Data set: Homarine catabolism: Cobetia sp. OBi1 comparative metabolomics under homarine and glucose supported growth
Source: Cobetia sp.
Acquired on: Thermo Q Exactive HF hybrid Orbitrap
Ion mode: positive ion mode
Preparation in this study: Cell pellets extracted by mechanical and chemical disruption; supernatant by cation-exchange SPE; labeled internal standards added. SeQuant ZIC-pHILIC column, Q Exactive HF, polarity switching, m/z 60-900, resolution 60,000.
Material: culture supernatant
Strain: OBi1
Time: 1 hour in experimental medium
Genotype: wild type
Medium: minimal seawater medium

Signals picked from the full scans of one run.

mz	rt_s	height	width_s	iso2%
244.118	183	1.8e4	16	-
203.101	183	1.8e4	5	-
212.212	184	3.2e4	76	-
216.980	184	2.6e4	15	-
174.149	184	2.3e4	6	-
115.051	184	2.2e4	19	-
406.042	184	1.9e4	12	-
273.976	184	1.8e4	9	-
315.002	185	1.9e4	11	-
150.092	185	1.8e4	12	-
101.108	186	5.2e4	11	-
158.097	186	4.3e4	23	-
316.285	186	2.2e4	20	-
175.098	186	2.0e4	10	-
139.076	186	2.0e4	11	-
89.035	186	2.0e4	12	-
122.060	188	3.3e4	52	-
182.118	188	2.4e4	23	-
171.138	188	2.0e4	12	-
105.045	189	7.3e4	18	-
334.311	189	1.9e4	11	-
113.060	189	1.7e4	8	-
227.212	190	3.4e4	49	-
220.170	190	2.8e4	116	-
116.127	190	2.8e4	53	-
155.082	190	2.8e4	48	-
108.045	190	2.2e4	4	-
89.060	190	1.9e4	12	-
325.081	190	1.7e4	7	-
247.166	191	3.1e4	53	-
156.066	191	2.8e4	26	-
121.029	191	2.6e4	44	-
384.359	191	2.4e4	10	-
150.055	191	2.1e4	18	-
140.011	191	2.0e4	19	-
137.108	192	3.6e4	64	-
478.208	192	2.5e4	12	-
68.050	192	2.0e4	27	-
536.166	193	3.1e4	45	-
141.102	193	2.5e4	25	-
344.299	193	2.2e4	6	-
146.060	194	1.7e4	11	-
298.163	194	2.3e4	6	-
163.050	194	1.9e4	8	-
184.134	194	1.9e4	20	-
140.126	195	2.7e4	34	-
371.092	195	2.5e4	24	-
272.259	195	2.0e4	12	-
219.048	195	1.9e4	10	-
511.069	195	1.9e4	14	-
97.085	195	1.9e4	6	-
162.103	195	1.9e4	6	-
112.059	197	2.5e4	18	-
203.101	197	2.1e4	15	-
396.110	197	2.0e4	14	-
170.027	197	1.9e4	19	-
128.144	197	1.9e4	6	-
150.078	198	2.7e4	29	-
213.160	198	2.3e4	22	-
218.139	198	1.9e4	13	-
186.222	198	1.8e4	19	-
215.089	199	2.6e4	5	-
168.102	199	1.7e4	5	-
297.022	199	1.7e4	9	-
339.088	200	2.5e4	28	-
111.081	200	1.9e4	8	-
152.107	200	1.9e4	9	-
187.127	201	2.1e4	10	-
236.074	202	2.3e4	29	-
413.988	202	2.3e4	6	-
105.045	203	6.4e4	12	-
365.317	203	1.8e4	6	-
208.101	204	6.9e4	29	-
342.108	204	4.5e4	45	-
134.060	204	3.6e4	19	-
431.385	204	2.7e4	40	-
189.124	204	2.3e4	18	-
131.082	204	2.2e4	43	-
97.085	204	2.1e4	11	-
154.123	204	1.9e4	7	-
113.071	205	9.4e4	35	-
186.186	205	3.1e4	73	-
179.064	206	2.4e4	18	-
115.051	206	2.2e4	23	-
286.118	206	2.1e4	17	-
258.280	206	2.0e4	10	-
133.064	206	3.2e4	89	-
134.097	206	2.1e4	29	-
143.040	206	1.7e4	6	-
217.118	207	3.7e4	48	-
163.050	207	2.1e4	4	-
155.045	207	2.1e4	12	-
186.149	208	1.7e4	9	-
282.031	209	2.4e4	27	-
297.041	210	2.7e4	22	-
210.197	210	2.5e4	57	-
227.427	210	2.2e4	21	-
343.174	210	2.0e4	13	-
155.118	210	2.0e4	10	-
721.506	210	1.9e4	8	-
168.102	210	1.7e4	5	-
114.067	211	2.4e4	27	-
521.358	211	2.1e4	12	-
139.076	211	1.9e4	14	-
152.071	212	1.4e5	19	-
105.045	212	6.3e4	6	-
215.089	212	2.3e4	7	-
240.233	212	2.0e4	9	-
140.011	212	1.9e4	8	-
344.299	212	1.9e4	16	-
511.069	212	1.8e4	10	-
298.163	213	2.5e4	24	-
228.123	213	2.2e4	10	-
182.118	213	2.1e4	5	-
209.154	213	1.9e4	24	-
144.081	213	1.8e4	20	-
318.301	214	2.5e4	17	-
286.213	214	2.5e4	92	-
197.129	214	2.1e4	5	-
358.234	214	2.0e4	12	-
73.066	214	2.0e4	11	-
155.154	214	1.9e4	14	-
218.154	214	1.9e4	7	-
134.097	214	1.8e4	4	-
75.056	215	1.3e5	36	-
272.259	215	2.1e4	11	-
212.024	215	2.0e4	4	-
99.068	216	1.1e5	9	-
184.181	216	6.1e4	229	-
216.033	216	4.8e4	18	-
94.041	216	3.3e4	21	-
340.349	216	2.7e4	22	-
184.097	216	2.1e4	23	-
73.085	216	2.1e4	17	-
133.134	216	2.0e4	48	-
112.051	217	6.4e4	26	-
126.055	217	5.9e4	48	-
177.114	217	2.7e4	63	-
136.040	217	2.7e4	10	-
310.061	217	2.6e4	17	-
139.018	217	2.3e4	39	-
371.092	217	2.1e4	12	-
154.123	217	2.0e4	9	-
105.045	218	6.2e4	4	-
141.066	218	6.1e4	28	-
137.082	218	5.2e4	6	-
136.087	218	5.1e4	19	-
89.060	218	2.1e4	6	-
118.075	218	5.3e4	21	-
117.068	218	3.2e4	11	-
141.102	218	2.6e4	8	-
387.940	218	2.2e4	10	-
187.127	218	2.2e4	7	-
182.980	218	2.0e4	6	-
354.170	219	4.4e4	16	-
424.105	219	3.4e4	22	-
288.944	219	2.0e4	11	-
116.127	219	1.8e4	6	-
189.123	220	1.8e4	6	-
145.097	221	5.9e4	28	-
336.053	221	2.9e4	66	-
227.424	221	2.5e4	12	-
399.395	221	2.0e4	11	-
192.066	221	1.9e4	15	-
338.093	222	1.9e4	9	-
259.166	222	1.7e4	12	-
105.045	223	6.3e4	6	-
340.268	223	5.3e4	86	-
231.134	223	5.2e4	14	-
453.405	223	3.3e4	20	-
156.139	223	3.0e4	42	-
407.050	223	2.7e4	40	-
127.062	223	2.7e4	7	-
200.128	223	2.3e4	16	-
170.027	223	2.1e4	14	-
83.050	223	1.9e4	14	-
112.112	223	1.8e4	7	-
84.045	224	5.4e4	21	-
102.055	224	4.9e4	23	-
84.058	224	3.4e4	175	-
229.199	224	2.3e4	14	-
168.066	224	2.3e4	40	-
428.276	224	2.3e4	16	-
175.098	224	2.0e4	14	-
536.166	224	1.9e4	10	-
99.068	225	1.4e5	9	-
111.045	225	3.0e4	27	-
134.072	225	2.4e4	78	-
179.990	225	1.9e4	6	-
197.129	225	1.8e4	8	-
120.081	225	1.8e4	14	-
144.081	225	1.8e4	10	-
306.181	225	1.7e4	6	-
393.085	226	2.0e4	17	-
358.234	227	2.4e4	13	-
121.029	227	2.1e4	16	-
79.042	227	1.9e4	7	-
709.515	228	2.7e4	74	-
236.074	228	2.5e4	55	-
209.154	228	2.2e4	21	-
70.041	228	2.0e4	10	-
167.082	228	2.0e4	12	-
157.097	229	2.4e4	11	-
420.215	229	2.1e4	15	-
113.046	229	5.7e4	11	-
129.077	229	3.1e4	25	-
126.103	229	2.8e4	50	-
681.484	229	2.0e4	12	-
219.048	229	2.0e4	23	-
68.050	230	2.3e4	21	-
258.280	231	3.1e4	28	-
343.173	231	2.6e4	18	-
72.045	231	2.3e4	16	-
140.082	232	7.8e4	6	-
103.087	232	5.9e4	25	-
163.098	232	5.2e4	16	-
102.067	232	4.5e4	20	-
116.127	232	2.9e4	7	-
131.082	232	2.7e4	9	-
132.077	232	2.2e4	10	-
186.149	232	1.9e4	9	-
302.306	233	3.2e4	93	-
247.166	233	3.0e4	45	-
227.422	233	2.7e4	31	-
384.359	233	2.5e4	28	-
256.166	233	2.5e4	5	-
200.128	233	2.3e4	6	-
478.208	233	2.2e4	16	-
377.144	233	2.1e4	5	-
159.031	233	1.9e4	9	-
105.045	234	7.5e4	12	-
244.264	234	5.3e4	16	-
95.019	234	3.5e4	119	-
125.973	234	3.3e4	22	-
222.029	234	2.8e4	6	-
366.373	234	2.6e4	8	-
663.454	234	2.3e4	45	-
198.017	234	2.1e4	36	-
318.300	234	2.1e4	10	-
139.076	234	2.0e4	18	-
315.301	235	8.4e4	18	-
312.230	235	5.2e4	24	-
174.149	235	4.3e4	13	-
203.101	235	2.9e4	34	-
237.091	235	2.5e4	5	-
295.128	235	1.8e4	6	-
180.096	235	1.7e4	7	-
129.066	236	9.2e4	25	-
411.989	236	3.6e4	55	-
371.327	236	3.4e4	118	-
134.097	236	2.4e4	27	-
188.948	237	3.5e4	70	-
189.135	237	3.3e4	43	-
145.080	237	2.8e4	28	-
258.170	238	1.1e5	11	-
173.092	238	3.5e4	39	-
407.050	238	3.3e4	25	-
128.082	238	2.9e4	64	-
332.186	238	2.7e4	72	-
170.027	238	2.5e4	20	-
210.197	238	2.5e4	47	-
173.100	238	2.2e4	20	-
149.071	238	2.1e4	9	-
194.080	238	1.9e4	7	-
330.264	238	1.8e4	10	-
118.123	239	6.7e4	40	-
253.158	239	5.0e4	9	-
151.092	239	2.6e4	24	-
316.285	239	2.2e4	45	-
162.055	239	2.1e4	13	-
132.077	239	1.9e4	9	-
184.133	239	1.8e4	5	-
198.113	239	1.8e4	7	-
312.195	239	7.3e4	42	-
162.103	239	2.6e4	98	-
89.035	239	2.6e4	36	-
150.078	239	2.6e4	9	-
155.118	239	2.5e4	9	-
154.123	239	2.5e4	33	-
536.166	239	2.1e4	12	-
310.061	239	1.9e4	7	-
202.123	239	1.8e4	7	-
117.114	240	5.2e4	44	-
266.153	240	3.9e4	12	-
323.057	240	3.6e4	36	-
279.160	240	3.1e4	78	-
228.123	240	2.9e4	23	-
286.118	240	2.8e4	39	-
133.063	241	2.9e4	13	-
198.185	241	2.5e4	20	-
187.127	242	2.1e4	10	-
216.160	242	2.0e4	7	-
136.062	243	1.8e4	9	-
186.953	244	8.2e4	59	-
161.096	244	5.6e4	59	-
230.093	244	3.6e4	33	-
160.133	244	3.0e4	16	-
262.144	244	2.6e4	47	-
216.033	244	2.2e4	16	-
153.102	244	2.2e4	13	-
122.024	245	8.6e4	23	-
98.985	245	7.6e4	76	-
177.114	245	3.0e4	36	-
166.080	245	2.9e4	29	-
140.127	245	2.9e4	18	-
186.186	245	2.8e4	27	-
202.927	245	2.6e4	15	-
337.330	245	2.1e4	12	-
224.909	245	2.1e4	6	-
187.087	245	1.9e4	7	-
140.034	246	6.9e4	25	-
105.045	246	6.5e4	6	-
283.070	246	5.7e4	58	-
180.109	246	4.8e4	29	-
126.078	246	2.6e4	20	-
88.051	246	2.4e4	80	-
182.109	246	2.4e4	12	-
114.067	246	2.4e4	16	-
167.107	246	2.1e4	11	-
200.128	246	1.7e4	12	-
327.206	247	6.6e4	37	-
164.137	247	2.9e4	45	-
295.128	247	2.0e4	7	-
156.139	247	2.0e4	19	-
217.089	248	3.8e4	102	-
355.369	248	3.3e4	41	-
663.455	248	3.0e4	68	-
334.311	248	2.4e4	35	-
100.088	248	1.9e4	8	-
300.159	249	5.9e4	32	-
140.054	249	2.9e4	17	-
299.044	250	3.1e4	47	-
145.097	250	2.7e4	22	-
117.103	250	2.6e4	53	-
198.149	250	2.2e4	35	-
133.076	250	2.0e4	19	-
134.090	251	3.6e4	35	-
384.359	251	2.7e4	5	-
182.191	251	2.0e4	7	-
175.098	251	1.7e4	7	-
326.175	252	1.1e5	19	-
396.110	252	9.0e4	12	-
97.085	252	2.6e4	7	-
85.040	252	2.1e4	17	-
421.336	252	2.0e4	4	-
416.374	252	1.9e4	10	-
383.114	253	1.1e5	13	-
129.103	253	8.6e4	15	-
115.087	253	6.0e4	44	-
398.041	253	4.1e4	126	-
89.073	253	3.9e4	16	-
202.217	253	3.0e4	37	-
126.103	253	2.4e4	20	-
425.125	253	2.3e4	9	-
143.981	253	2.2e4	46	-
190.144	253	2.0e4	15	-
73.085	253	1.9e4	7	-
182.980	253	1.9e4	19	-
127.062	253	1.7e4	6	-
189.114	254	3.4e4	181	-
129.077	254	2.1e4	39	-
398.994	254	2.0e4	13	-
106.053	255	7.5e4	99	-
182.118	255	4.7e4	24	-
135.077	255	2.8e4	25	-
71.050	255	2.0e4	14	-
179.990	256	2.6e4	20	-
216.943	256	1.9e4	7	-
133.064	257	3.6e4	11	-
101.080	257	2.9e4	68	-
100.040	257	2.8e4	8	-
145.080	257	2.6e4	28	-
209.154	257	2.3e4	7	-
393.085	257	2.0e4	5	-
197.129	257	1.7e4	9	-
89.082	258	2.4e4	11	-
225.030	258	2.3e4	15	-
241.060	259	5.2e4	47	-
258.080	259	3.9e4	32	-
216.124	259	2.2e4	7	-
155.118	259	2.1e4	12	-
536.166	260	3.0e4	11	-
114.067	260	2.8e4	5	-
82.066	260	2.4e4	5	-
235.024	260	1.9e4	15	-
72.045	260	1.7e4	6	-
64.017	261	6.4e4	36	-
98.057	261	3.2e4	20	-
121.029	261	2.6e4	35	-
228.123	261	2.4e4	37	-
229.073	261	2.1e4	7	-
198.113	261	2.1e4	22	-
106.066	261	1.9e4	8	-
200.128	261	1.8e4	8	-
279.020	262	3.5e4	76	-
437.044	262	3.3e4	28	-
180.102	262	3.3e4	90	-
170.027	262	2.7e4	41	-
127.062	262	2.4e4	5	-
201.045	262	1.8e4	16	-
